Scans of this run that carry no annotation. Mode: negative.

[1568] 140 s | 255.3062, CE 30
255.2317 100
255.1661 1

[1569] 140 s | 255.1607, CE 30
255.2317 100
255.1684 1
255.3123 1
255.2958 1

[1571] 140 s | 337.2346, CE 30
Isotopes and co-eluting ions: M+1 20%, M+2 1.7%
255.2317 100
337.2346 17

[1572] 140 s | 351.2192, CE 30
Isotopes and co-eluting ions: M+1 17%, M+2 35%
255.2317 100

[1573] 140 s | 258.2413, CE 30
198.8066 100

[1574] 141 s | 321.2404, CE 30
255.2317 100
256.2351 5

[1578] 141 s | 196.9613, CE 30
119.7972 100
190.5962 99
190.3118 98
137.2901 88
75.5740 85
88.1085 82
80.1513 79
87.7021 78
92.4179 78
89.6121 72

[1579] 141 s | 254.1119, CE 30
203.1157 100
101.4606 80
101.8695 75

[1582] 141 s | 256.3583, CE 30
256.2351 100
256.3002 1
256.1517 1

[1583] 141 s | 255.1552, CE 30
255.2317 100
255.1664 1
255.3154 1

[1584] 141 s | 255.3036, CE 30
255.2316 100
255.2967 1
255.1706 1

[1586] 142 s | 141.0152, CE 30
141.0190 100
108.0700 75
113.4411 72
76.6038 69

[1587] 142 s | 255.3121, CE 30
255.2317 100
255.2955 1
255.1499 1

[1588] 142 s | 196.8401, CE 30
166.0112 100
158.2990 95

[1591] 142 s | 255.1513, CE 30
255.1500 100
199.1348 85

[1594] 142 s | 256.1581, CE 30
256.2351 100
256.1696 1
256.2964 1

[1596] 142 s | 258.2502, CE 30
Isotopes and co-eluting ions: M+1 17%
258.2503 100
200.0274 1

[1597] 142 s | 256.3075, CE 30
256.2351 100
256.2983 1
256.1544 1
256.1702 1
256.2833 1

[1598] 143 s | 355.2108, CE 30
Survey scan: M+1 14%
255.2317 100
98.9702 87
257.2377 11
256.2344 5
78.9640 4

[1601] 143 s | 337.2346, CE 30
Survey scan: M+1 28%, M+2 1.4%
255.2317 100
337.2344 19

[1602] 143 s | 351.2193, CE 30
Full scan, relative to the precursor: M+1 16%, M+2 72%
255.2317 100

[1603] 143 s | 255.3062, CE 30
255.2316 100
255.1662 1
255.2930 1

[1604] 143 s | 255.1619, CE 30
255.2317 100
255.1683 1
255.2944 1

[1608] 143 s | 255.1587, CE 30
255.2316 100
255.1665 1

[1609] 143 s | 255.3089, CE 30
255.2317 100
255.2967 1
255.1706 1

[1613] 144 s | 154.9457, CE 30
154.9457 100
72.9912 1

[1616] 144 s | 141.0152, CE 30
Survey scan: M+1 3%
141.0182 100
75.9996 80
81.7036 70

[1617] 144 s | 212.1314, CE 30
148.1114 100
146.0957 49
140.9996 35
92.0489 33
136.0421 25
156.0107 21
212.1348 8
134.0264 6
198.7759 5

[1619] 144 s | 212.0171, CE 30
148.1115 100
146.0958 50
140.9998 35
92.0489 32
136.0420 27
156.0108 21
134.0265 5

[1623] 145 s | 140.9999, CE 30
141.0187 100

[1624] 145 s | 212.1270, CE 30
148.1114 100
146.0958 42
140.9998 34
92.0489 28
156.0110 22
136.0417 22
134.0264 6

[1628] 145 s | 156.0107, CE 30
156.0108 100
92.0489 50
79.9796 2
78.9717 1
142.8734 1

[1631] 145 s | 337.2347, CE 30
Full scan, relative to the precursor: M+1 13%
255.2316 100
337.2343 16
254.9057 11

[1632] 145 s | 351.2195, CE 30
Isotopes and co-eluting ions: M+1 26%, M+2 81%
255.2316 100

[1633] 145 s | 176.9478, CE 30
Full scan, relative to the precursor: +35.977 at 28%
156.9413 100
176.9479 18
158.9374 12
94.9788 11

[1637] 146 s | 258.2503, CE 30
258.2507 100
201.2706 5
186.6331 3
242.6804 3
79.5417 3
110.1894 3
98.9482 3

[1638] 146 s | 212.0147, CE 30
148.1115 100
146.0959 50
92.0489 35
140.9997 34
156.0110 26
136.0419 25
134.0266 7

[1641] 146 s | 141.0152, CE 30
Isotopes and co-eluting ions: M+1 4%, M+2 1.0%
76.9534 100
125.1232 93
107.0845 92
107.0939 87

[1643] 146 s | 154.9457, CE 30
154.9457 100
72.9913 2
83.0878 1

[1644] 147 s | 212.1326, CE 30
148.1115 100
146.0958 50
92.0489 36
140.9999 36
156.0109 25
136.0418 25
134.0264 6

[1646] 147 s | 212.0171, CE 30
148.1116 100
146.0959 47
140.9999 32
92.0489 29
156.0107 21
136.0422 21
134.0264 6

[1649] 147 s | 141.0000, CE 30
106.2023 100

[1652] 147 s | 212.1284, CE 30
148.1115 100
146.0959 52
140.9999 35
92.0489 34
136.0420 25
156.0111 20
134.0265 5

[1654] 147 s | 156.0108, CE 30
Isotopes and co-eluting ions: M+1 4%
156.0108 100
92.0489 45
79.9795 4
78.9720 2

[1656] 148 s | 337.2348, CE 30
255.2318 100
254.9057 50
337.2351 17
172.9564 5
255.2027 5
194.9376 5
255.2621 4
318.8889 3
274.8815 3
157.9846 3
184.7868 3

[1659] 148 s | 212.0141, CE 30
148.1115 100
146.0958 48
140.9999 31
92.0489 31
136.0419 25
156.0107 22
134.0264 7
212.0109 6

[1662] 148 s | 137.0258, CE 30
94.9790 100
76.9685 15
87.3781 9
88.2065 8
78.0323 7
76.5038 7

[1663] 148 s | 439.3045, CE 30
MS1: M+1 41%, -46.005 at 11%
222.1889 100
222.9347 94
123.4100 86

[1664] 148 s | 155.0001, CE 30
72.9916 100

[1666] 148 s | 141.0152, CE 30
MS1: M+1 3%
135.3020 100
108.7442 94
92.5917 91
79.5493 90

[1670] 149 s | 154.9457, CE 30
154.9457 100

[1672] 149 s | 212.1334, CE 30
148.1115 100
146.0959 43
92.0490 31
140.9999 31
156.0107 23
136.0421 20
212.1355 8
134.0264 6

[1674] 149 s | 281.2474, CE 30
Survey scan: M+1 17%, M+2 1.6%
281.2473 100
70.3098 1

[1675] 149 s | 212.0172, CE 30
148.1114 100
146.0958 53
140.9996 37
92.0489 34
136.0423 25
156.0109 25
134.0263 7

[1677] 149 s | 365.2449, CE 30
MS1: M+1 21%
283.2571 100
292.8898 90
281.2489 71
282.8999 44
203.1187 43
233.2284 37

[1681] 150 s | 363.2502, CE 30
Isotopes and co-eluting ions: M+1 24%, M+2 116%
281.2473 100
363.2500 16

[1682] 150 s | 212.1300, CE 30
148.1115 100
146.0957 49
92.0490 32
140.9998 30
136.0420 23
156.0109 22
134.0267 5

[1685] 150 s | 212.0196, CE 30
148.1115 100
146.0959 47
140.9998 35
92.0489 32
136.0421 21
156.0109 21
198.0961 6
134.0261 6

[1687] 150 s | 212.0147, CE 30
148.1115 100
146.0959 55
140.9998 36
92.0489 32
136.0420 27
156.0107 20
134.0264 6

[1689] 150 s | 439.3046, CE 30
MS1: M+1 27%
281.2459 100
395.2110 41
397.2269 16
304.2079 15
174.9914 11
199.1877 10

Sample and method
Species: Homo sapiens
Instrument: Thermo Q Exactive Plus Orbitrap
Method: CSH, negative mode
Time: time point 10
Material: jejunum lumen supernatant
This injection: factor: Time point 10
Data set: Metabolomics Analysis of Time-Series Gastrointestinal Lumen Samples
